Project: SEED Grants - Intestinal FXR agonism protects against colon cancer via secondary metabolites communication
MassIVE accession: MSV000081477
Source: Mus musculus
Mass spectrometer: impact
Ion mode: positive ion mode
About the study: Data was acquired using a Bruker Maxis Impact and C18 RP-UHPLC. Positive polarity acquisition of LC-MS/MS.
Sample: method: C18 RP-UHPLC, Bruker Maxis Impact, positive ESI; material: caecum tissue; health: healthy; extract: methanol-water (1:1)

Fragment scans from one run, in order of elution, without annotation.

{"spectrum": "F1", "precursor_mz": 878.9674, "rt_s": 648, "mz": [117.092, 175.136, 233.179, 389.259, 409.270, 438.294, 447.299, 525.359, 583.399, 795.557], "relInt": [97, 78, 100, 81, 69, 86, 86, 69, 85, 87]}

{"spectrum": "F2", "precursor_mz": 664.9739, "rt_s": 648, "mz": [175.136, 371.245, 389.256, 447.301, 496.340, 505.344, 525.361, 525.861, 554.382, 621.427], "relInt": [64, 74, 93, 100, 84, 96, 66, 63, 79, 74]}

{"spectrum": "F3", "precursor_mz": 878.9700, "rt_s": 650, "mz": [117.092, 233.179, 438.297, 447.300, 467.319, 496.337, 505.343, 563.385, 679.471, 853.599], "relInt": [86, 87, 85, 100, 70, 84, 69, 67, 79, 67]}

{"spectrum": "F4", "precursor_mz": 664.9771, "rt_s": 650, "mz": [389.257, 438.293, 447.300, 467.317, 496.339, 505.345, 525.357, 554.380, 621.423, 641.440], "relInt": [42, 45, 100, 74, 45, 64, 39, 52, 42, 36]}

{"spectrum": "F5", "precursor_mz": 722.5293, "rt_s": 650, "mz": [175.135, 409.274, 438.294, 447.303, 505.343, 525.359, 563.388, 621.431, 622.433, 679.467], "relInt": [56, 52, 71, 76, 98, 51, 100, 70, 52, 95]}

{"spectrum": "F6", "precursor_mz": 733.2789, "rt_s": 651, "mz": [157.125, 175.138, 233.179, 389.255, 447.297, 519.338, 525.360, 606.409, 621.423, 725.493], "relInt": [70, 100, 98, 57, 84, 78, 68, 56, 80, 67]}

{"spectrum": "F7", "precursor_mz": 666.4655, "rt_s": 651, "mz": [389.259, 409.272, 438.291, 447.301, 467.317, 496.338, 554.377, 563.386, 621.427, 666.462], "relInt": [26, 26, 21, 34, 22, 26, 25, 23, 29, 100]}

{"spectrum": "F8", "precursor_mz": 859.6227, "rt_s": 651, "mz": [117.093, 175.135, 233.180, 447.299, 505.349, 563.386, 621.430, 679.470, 795.564, 853.610], "relInt": [70, 95, 100, 71, 57, 61, 71, 89, 76, 62]}

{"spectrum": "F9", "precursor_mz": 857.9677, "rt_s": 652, "mz": [117.093, 175.135, 233.180, 389.257, 447.300, 467.321, 505.339, 563.385, 737.516, 795.560], "relInt": [54, 100, 94, 67, 91, 89, 64, 56, 55, 56]}

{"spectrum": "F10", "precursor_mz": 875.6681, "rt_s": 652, "mz": [117.093, 175.136, 233.179, 447.303, 505.345, 621.429, 679.469, 737.513, 795.559, 853.603], "relInt": [60, 100, 71, 66, 50, 67, 57, 65, 61, 48]}

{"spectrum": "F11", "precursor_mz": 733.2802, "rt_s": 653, "mz": [117.094, 175.138, 389.255, 435.268, 490.324, 505.342, 525.358, 609.388, 679.461, 725.474], "relInt": [93, 81, 82, 85, 92, 100, 94, 73, 94, 87]}

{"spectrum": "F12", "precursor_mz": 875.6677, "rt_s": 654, "mz": [117.093, 175.135, 233.179, 447.303, 505.344, 563.385, 621.429, 679.474, 737.517, 795.560], "relInt": [87, 94, 90, 97, 100, 77, 69, 75, 75, 71]}

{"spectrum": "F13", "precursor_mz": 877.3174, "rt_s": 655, "mz": [117.092, 175.136, 233.179, 438.295, 447.301, 496.337, 505.344, 563.386, 679.474, 795.556], "relInt": [98, 96, 88, 77, 100, 72, 94, 82, 72, 80]}

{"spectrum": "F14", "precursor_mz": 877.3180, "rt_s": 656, "mz": [117.093, 175.136, 233.177, 389.257, 447.301, 554.379, 621.426, 679.469, 737.515, 853.598], "relInt": [94, 100, 78, 68, 84, 71, 72, 82, 69, 71]}

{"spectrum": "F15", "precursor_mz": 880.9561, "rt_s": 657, "mz": [389.255, 438.296, 467.318, 496.337, 505.342, 525.359, 554.380, 583.402, 853.597, 880.954], "relInt": [21, 30, 28, 29, 25, 25, 25, 23, 23, 100]}

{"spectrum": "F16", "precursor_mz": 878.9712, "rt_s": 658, "mz": [175.135, 389.257, 438.296, 447.300, 467.317, 496.338, 525.356, 679.472, 737.515, 853.604], "relInt": [100, 88, 87, 95, 91, 92, 89, 84, 78, 76]}

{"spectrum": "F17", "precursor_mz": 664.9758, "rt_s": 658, "mz": [389.260, 409.274, 438.296, 447.300, 467.314, 496.337, 505.346, 525.361, 554.384, 621.430], "relInt": [65, 69, 95, 93, 87, 76, 90, 78, 64, 100]}

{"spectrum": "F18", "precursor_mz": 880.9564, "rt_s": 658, "mz": [186.128, 438.295, 447.301, 467.316, 496.337, 525.359, 554.378, 583.404, 612.423, 880.958], "relInt": [22, 24, 25, 30, 26, 34, 26, 24, 24, 100]}

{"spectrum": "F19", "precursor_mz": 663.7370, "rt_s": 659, "mz": [380.252, 389.262, 409.274, 447.299, 496.336, 505.346, 525.362, 554.382, 583.402, 621.429], "relInt": [55, 46, 56, 91, 97, 100, 61, 74, 63, 82]}

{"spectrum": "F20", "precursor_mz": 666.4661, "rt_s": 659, "mz": [380.251, 389.258, 409.274, 438.295, 447.302, 467.319, 496.336, 554.881, 621.426, 666.466], "relInt": [31, 31, 25, 30, 31, 35, 32, 26, 26, 100]}

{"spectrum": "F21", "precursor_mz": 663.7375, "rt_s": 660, "mz": [389.258, 409.273, 438.297, 447.302, 496.337, 505.345, 525.364, 554.377, 563.387, 621.430], "relInt": [66, 72, 70, 100, 86, 82, 73, 62, 72, 69]}

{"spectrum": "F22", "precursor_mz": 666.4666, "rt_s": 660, "mz": [389.256, 409.273, 447.301, 467.316, 505.346, 554.379, 563.386, 583.400, 621.436, 666.466], "relInt": [32, 31, 29, 25, 27, 34, 28, 28, 30, 100]}

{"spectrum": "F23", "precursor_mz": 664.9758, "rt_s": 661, "mz": [389.257, 409.273, 438.294, 447.299, 467.318, 496.340, 505.344, 525.360, 554.379, 621.431], "relInt": [62, 81, 63, 100, 82, 76, 86, 62, 61, 94]}

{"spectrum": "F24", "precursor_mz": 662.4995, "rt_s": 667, "mz": [389.262, 409.272, 438.296, 447.306, 467.315, 496.342, 505.346, 525.361, 563.390, 621.429], "relInt": [65, 68, 63, 90, 74, 77, 93, 76, 72, 100]}

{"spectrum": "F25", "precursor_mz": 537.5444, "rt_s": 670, "mz": [281.301, 282.283, 283.285, 299.311], "relInt": [11, 100, 21, 17]}

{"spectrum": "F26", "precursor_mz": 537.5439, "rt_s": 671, "mz": [281.299, 282.284, 283.288, 299.310], "relInt": [22, 100, 21, 11]}

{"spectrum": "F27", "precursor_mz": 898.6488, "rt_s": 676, "mz": [117.093, 175.136, 233.178, 389.259, 447.298, 496.337, 554.385, 737.516, 795.559, 853.599], "relInt": [59, 100, 83, 65, 68, 87, 55, 51, 65, 48]}

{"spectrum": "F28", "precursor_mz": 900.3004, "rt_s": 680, "mz": [117.093, 438.292, 447.298, 525.358, 525.860, 621.428, 679.469, 737.514, 853.592, 900.300], "relInt": [29, 32, 30, 33, 28, 30, 40, 28, 27, 100]}

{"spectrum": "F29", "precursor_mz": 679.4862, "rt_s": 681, "mz": [409.273, 447.298, 467.314, 467.819, 496.336, 505.343, 525.358, 563.390, 641.445, 679.476], "relInt": [66, 89, 90, 64, 89, 77, 82, 64, 53, 100]}

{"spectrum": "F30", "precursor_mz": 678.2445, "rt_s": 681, "mz": [389.257, 438.295, 447.303, 496.334, 505.339, 525.358, 554.380, 563.389, 583.397, 621.429], "relInt": [86, 87, 99, 77, 91, 80, 68, 100, 64, 85]}

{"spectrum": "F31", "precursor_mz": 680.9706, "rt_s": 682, "mz": [438.293, 447.297, 496.337, 496.839, 505.346, 554.382, 563.380, 583.401, 612.416, 680.976], "relInt": [38, 37, 34, 32, 29, 37, 32, 40, 33, 100]}

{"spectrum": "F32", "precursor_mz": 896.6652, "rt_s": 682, "mz": [117.093, 175.136, 233.178, 438.298, 563.388, 621.429, 679.471, 737.515, 795.556, 853.604], "relInt": [84, 79, 100, 53, 74, 51, 68, 56, 69, 52]}

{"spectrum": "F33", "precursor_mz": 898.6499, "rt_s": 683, "mz": [117.093, 175.136, 233.177, 438.293, 447.305, 467.316, 679.475, 737.520, 795.557, 853.599], "relInt": [62, 100, 96, 62, 80, 62, 67, 71, 71, 62]}

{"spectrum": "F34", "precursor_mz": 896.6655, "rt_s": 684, "mz": [117.093, 175.134, 233.178, 389.255, 447.302, 505.338, 563.385, 679.473, 795.559, 853.600], "relInt": [83, 100, 68, 43, 43, 49, 41, 49, 52, 43]}

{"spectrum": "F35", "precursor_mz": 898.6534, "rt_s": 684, "mz": [117.092, 175.135, 389.260, 447.299, 554.383, 621.429, 679.472, 737.511, 795.555, 853.599], "relInt": [100, 97, 72, 84, 67, 71, 72, 86, 70, 65]}

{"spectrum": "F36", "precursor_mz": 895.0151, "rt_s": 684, "mz": [117.092, 175.135, 233.178, 447.303, 505.341, 621.426, 679.469, 737.517, 795.559, 853.598], "relInt": [67, 100, 64, 42, 38, 37, 40, 47, 57, 40]}

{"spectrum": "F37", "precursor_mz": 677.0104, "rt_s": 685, "mz": [233.180, 313.201, 331.216, 438.293, 447.298, 467.317, 505.344, 525.354, 563.386, 621.430], "relInt": [58, 55, 48, 64, 100, 55, 82, 48, 72, 62]}

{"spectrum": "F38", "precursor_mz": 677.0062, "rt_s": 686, "mz": [389.259, 438.298, 447.301, 467.315, 496.335, 505.340, 525.360, 554.382, 563.382, 621.432], "relInt": [53, 53, 100, 50, 49, 47, 54, 57, 55, 88]}

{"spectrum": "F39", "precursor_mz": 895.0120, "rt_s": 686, "mz": [117.093, 175.135, 233.179, 447.297, 505.341, 621.428, 679.471, 737.510, 795.555, 853.602], "relInt": [89, 100, 95, 51, 59, 52, 54, 62, 54, 52]}

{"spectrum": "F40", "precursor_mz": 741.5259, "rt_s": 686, "mz": [447.303, 505.339, 563.385, 621.425, 679.475, 737.510, 738.515, 739.259, 739.521, 739.760], "relInt": [44, 60, 55, 85, 100, 92, 59, 59, 60, 48]}

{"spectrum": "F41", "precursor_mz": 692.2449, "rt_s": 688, "mz": [117.093, 175.135, 375.240, 387.238, 447.298, 496.343, 503.331, 547.361, 583.396, 679.467], "relInt": [73, 70, 65, 71, 100, 71, 69, 76, 71, 95]}

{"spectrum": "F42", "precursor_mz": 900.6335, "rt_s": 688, "mz": [175.136, 233.179, 409.272, 438.292, 447.299, 467.313, 525.359, 583.401, 795.551, 900.635], "relInt": [38, 37, 36, 35, 38, 51, 37, 61, 39, 100]}

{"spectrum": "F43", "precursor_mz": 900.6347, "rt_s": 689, "mz": [175.135, 438.292, 447.298, 496.334, 505.341, 525.358, 554.376, 583.400, 853.593, 900.634], "relInt": [66, 65, 70, 77, 62, 63, 66, 58, 59, 100]}

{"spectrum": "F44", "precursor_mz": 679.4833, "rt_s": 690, "mz": [389.255, 438.293, 447.299, 467.312, 496.335, 505.339, 554.379, 563.385, 583.398, 621.426], "relInt": [66, 64, 96, 61, 67, 74, 57, 59, 55, 100]}

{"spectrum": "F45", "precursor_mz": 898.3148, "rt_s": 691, "mz": [117.092, 175.135, 233.178, 447.299, 505.342, 525.356, 554.378, 563.381, 679.468, 795.556], "relInt": [89, 95, 92, 98, 100, 78, 87, 89, 82, 96]}

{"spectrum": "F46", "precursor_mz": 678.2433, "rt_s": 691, "mz": [389.255, 409.271, 438.293, 447.298, 467.316, 496.336, 505.342, 563.383, 583.394, 621.428], "relInt": [62, 57, 63, 100, 68, 66, 71, 69, 66, 63]}

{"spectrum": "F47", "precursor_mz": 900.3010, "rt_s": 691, "mz": [175.136, 233.177, 447.297, 467.314, 505.342, 525.357, 583.399, 612.422, 737.508, 900.306], "relInt": [30, 29, 32, 34, 31, 26, 25, 25, 27, 100]}

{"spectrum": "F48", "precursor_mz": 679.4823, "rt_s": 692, "mz": [389.258, 438.294, 447.299, 467.312, 496.333, 505.340, 525.356, 563.384, 612.415, 621.421], "relInt": [85, 67, 100, 66, 59, 63, 77, 56, 50, 64]}

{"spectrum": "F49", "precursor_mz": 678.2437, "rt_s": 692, "mz": [389.256, 438.292, 447.297, 467.316, 496.335, 505.339, 525.356, 563.384, 583.399, 621.427], "relInt": [72, 79, 100, 56, 75, 79, 61, 71, 61, 70]}

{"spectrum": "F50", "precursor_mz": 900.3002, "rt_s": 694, "mz": [117.092, 175.134, 409.270, 438.294, 447.302, 467.313, 496.336, 525.358, 525.860, 900.299], "relInt": [26, 30, 25, 24, 23, 22, 24, 23, 24, 100]}

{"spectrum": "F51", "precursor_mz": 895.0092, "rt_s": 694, "mz": [117.092, 175.134, 233.178, 447.297, 467.310, 505.339, 525.358, 679.467, 737.517, 853.595], "relInt": [100, 85, 88, 73, 49, 62, 64, 75, 61, 62]}

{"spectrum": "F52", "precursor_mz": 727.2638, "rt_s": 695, "mz": [115.077, 117.092, 233.174, 405.244, 447.297, 467.312, 505.345, 525.357, 637.427, 679.462], "relInt": [60, 65, 65, 75, 79, 88, 100, 67, 71, 60]}

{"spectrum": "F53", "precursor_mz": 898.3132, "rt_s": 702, "mz": [117.092, 175.135, 233.176, 447.296, 467.313, 496.332, 505.339, 621.423, 679.467, 795.553], "relInt": [85, 100, 71, 83, 70, 69, 81, 69, 74, 84]}

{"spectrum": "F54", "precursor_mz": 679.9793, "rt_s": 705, "mz": [447.295, 467.311, 496.333, 505.342, 525.357, 554.377, 563.380, 583.398, 612.420, 621.422], "relInt": [100, 77, 70, 70, 53, 54, 60, 75, 48, 59]}

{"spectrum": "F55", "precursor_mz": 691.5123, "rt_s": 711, "mz": [175.133, 389.254, 438.291, 447.297, 467.319, 496.334, 505.342, 563.383, 621.422, 679.466], "relInt": [57, 79, 80, 91, 65, 68, 82, 100, 86, 82]}

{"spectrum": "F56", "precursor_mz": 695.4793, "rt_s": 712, "mz": [438.288, 447.296, 467.309, 496.334, 505.338, 525.353, 563.384, 621.426, 679.463, 695.480], "relInt": [50, 72, 58, 70, 50, 68, 50, 51, 69, 100]}

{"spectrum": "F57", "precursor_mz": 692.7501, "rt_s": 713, "mz": [389.255, 409.272, 438.286, 447.294, 496.331, 505.340, 525.351, 563.379, 621.422, 679.471], "relInt": [56, 64, 56, 100, 71, 99, 61, 77, 86, 56]}

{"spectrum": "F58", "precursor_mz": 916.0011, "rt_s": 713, "mz": [117.091, 175.135, 233.176, 438.291, 505.334, 554.373, 563.380, 583.898, 853.587, 911.637], "relInt": [96, 100, 54, 40, 40, 43, 44, 43, 41, 48]}

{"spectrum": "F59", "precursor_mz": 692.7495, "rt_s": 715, "mz": [117.092, 233.175, 389.251, 438.289, 447.295, 505.339, 525.352, 563.379, 621.421, 679.465], "relInt": [68, 63, 85, 72, 100, 92, 81, 78, 63, 73]}

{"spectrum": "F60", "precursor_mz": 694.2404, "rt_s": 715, "mz": [389.255, 438.290, 447.295, 496.331, 505.336, 525.355, 554.370, 563.375, 612.416, 679.464], "relInt": [81, 69, 100, 75, 84, 74, 86, 75, 75, 91]}

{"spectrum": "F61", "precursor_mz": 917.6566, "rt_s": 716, "mz": [117.090, 175.133, 233.176, 389.252, 447.296, 467.313, 679.462, 795.549, 853.596, 911.631], "relInt": [100, 84, 89, 58, 45, 57, 52, 60, 45, 44]}

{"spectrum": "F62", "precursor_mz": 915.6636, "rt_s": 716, "mz": [117.091, 175.133, 186.123, 233.176, 447.292, 505.342, 563.384, 612.416, 853.589, 911.639], "relInt": [54, 100, 46, 76, 49, 42, 41, 34, 35, 34]}

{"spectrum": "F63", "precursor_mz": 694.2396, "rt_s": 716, "mz": [380.250, 389.253, 438.292, 447.297, 467.311, 505.336, 525.352, 583.394, 621.418, 679.464], "relInt": [66, 74, 73, 100, 83, 84, 66, 58, 84, 95]}

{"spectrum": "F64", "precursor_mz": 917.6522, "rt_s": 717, "mz": [117.090, 175.133, 186.125, 233.175, 291.218, 467.310, 505.341, 679.466, 795.543, 853.588], "relInt": [86, 100, 53, 67, 48, 46, 56, 54, 50, 59]}

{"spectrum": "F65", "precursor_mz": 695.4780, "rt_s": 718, "mz": [389.252, 409.266, 447.295, 467.309, 496.329, 505.336, 525.351, 554.370, 679.463, 695.476], "relInt": [34, 37, 37, 40, 48, 38, 35, 35, 31, 100]}

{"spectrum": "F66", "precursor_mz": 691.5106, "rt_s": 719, "mz": [438.290, 447.294, 467.311, 505.334, 563.380, 583.395, 612.414, 621.421, 641.436, 679.464], "relInt": [70, 98, 74, 86, 91, 54, 59, 75, 51, 100]}

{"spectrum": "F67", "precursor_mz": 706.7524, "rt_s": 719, "mz": [115.077, 117.090, 175.134, 402.254, 447.292, 505.327, 518.346, 612.422, 679.468, 706.743], "relInt": [49, 83, 74, 54, 99, 64, 57, 57, 56, 100]}

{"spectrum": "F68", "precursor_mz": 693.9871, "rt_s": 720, "mz": [389.254, 438.289, 447.294, 467.311, 496.332, 505.336, 525.351, 554.374, 563.377, 679.462], "relInt": [87, 100, 96, 78, 74, 79, 96, 74, 75, 91]}

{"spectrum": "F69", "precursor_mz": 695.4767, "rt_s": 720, "mz": [438.289, 447.294, 467.308, 496.331, 505.337, 525.351, 554.370, 621.420, 679.461, 695.475], "relInt": [33, 41, 40, 33, 39, 37, 32, 36, 38, 100]}

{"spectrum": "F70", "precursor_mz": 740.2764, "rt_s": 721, "mz": [117.093, 233.175, 380.242, 409.271, 429.286, 447.297, 505.335, 525.352, 679.464, 695.227], "relInt": [79, 100, 66, 98, 64, 66, 83, 71, 92, 72]}

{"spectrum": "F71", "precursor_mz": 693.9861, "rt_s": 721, "mz": [409.270, 438.287, 447.295, 467.309, 505.336, 525.348, 554.370, 583.395, 612.412, 679.462], "relInt": [84, 100, 94, 95, 81, 85, 87, 83, 72, 91]}

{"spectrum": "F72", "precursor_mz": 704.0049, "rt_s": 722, "mz": [175.132, 409.270, 431.283, 445.278, 447.296, 467.307, 489.322, 505.330, 563.376, 621.421], "relInt": [84, 88, 81, 92, 95, 95, 100, 93, 83, 89]}

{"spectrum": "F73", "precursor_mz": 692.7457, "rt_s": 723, "mz": [409.268, 438.288, 447.294, 467.308, 496.330, 505.336, 525.353, 554.370, 583.394, 679.461], "relInt": [94, 76, 100, 84, 89, 65, 68, 83, 73, 65]}

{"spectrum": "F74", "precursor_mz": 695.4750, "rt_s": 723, "mz": [409.267, 438.288, 447.294, 467.310, 496.331, 525.350, 554.372, 583.395, 679.456, 695.475], "relInt": [24, 22, 18, 22, 23, 16, 25, 18, 17, 100]}

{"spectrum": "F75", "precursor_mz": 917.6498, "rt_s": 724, "mz": [175.133, 409.269, 438.287, 467.309, 496.330, 554.371, 583.391, 641.434, 737.500, 853.592], "relInt": [72, 66, 77, 96, 80, 78, 100, 73, 67, 76]}

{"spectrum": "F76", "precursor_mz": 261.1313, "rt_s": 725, "mz": [120.057, 134.058, 135.095, 147.076, 149.102, 162.069, 180.132, 186.084, 247.151, 261.131], "relInt": [6, 5, 5, 7, 6, 5, 5, 5, 6, 100]}

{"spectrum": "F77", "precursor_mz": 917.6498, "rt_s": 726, "mz": [409.267, 438.287, 467.308, 496.332, 525.354, 554.369, 583.395, 612.416, 670.455, 911.630], "relInt": [89, 77, 100, 88, 92, 59, 78, 68, 59, 61]}

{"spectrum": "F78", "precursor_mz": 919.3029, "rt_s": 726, "mz": [409.267, 438.286, 467.308, 496.332, 525.352, 554.372, 583.391, 612.411, 670.457, 919.303], "relInt": [6, 6, 5, 5, 4, 5, 5, 6, 5, 100]}

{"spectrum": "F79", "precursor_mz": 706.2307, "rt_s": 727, "mz": [158.964, 200.954, 226.950, 362.925, 431.276, 467.305, 525.353, 612.413, 679.457, 706.232], "relInt": [6, 6, 23, 5, 4, 5, 4, 4, 4, 100]}

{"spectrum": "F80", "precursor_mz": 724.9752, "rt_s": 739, "mz": [582.014, 602.015, 681.956, 683.954, 685.950, 701.960, 702.962, 703.961, 704.977, 711.954], "relInt": [9, 6, 17, 24, 9, 100, 19, 36, 6, 15]}

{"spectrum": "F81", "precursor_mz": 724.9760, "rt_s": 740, "mz": [582.022, 602.016, 681.957, 683.953, 685.948, 701.962, 702.966, 703.959, 711.950, 713.964], "relInt": [11, 9, 10, 19, 7, 100, 13, 47, 11, 7]}
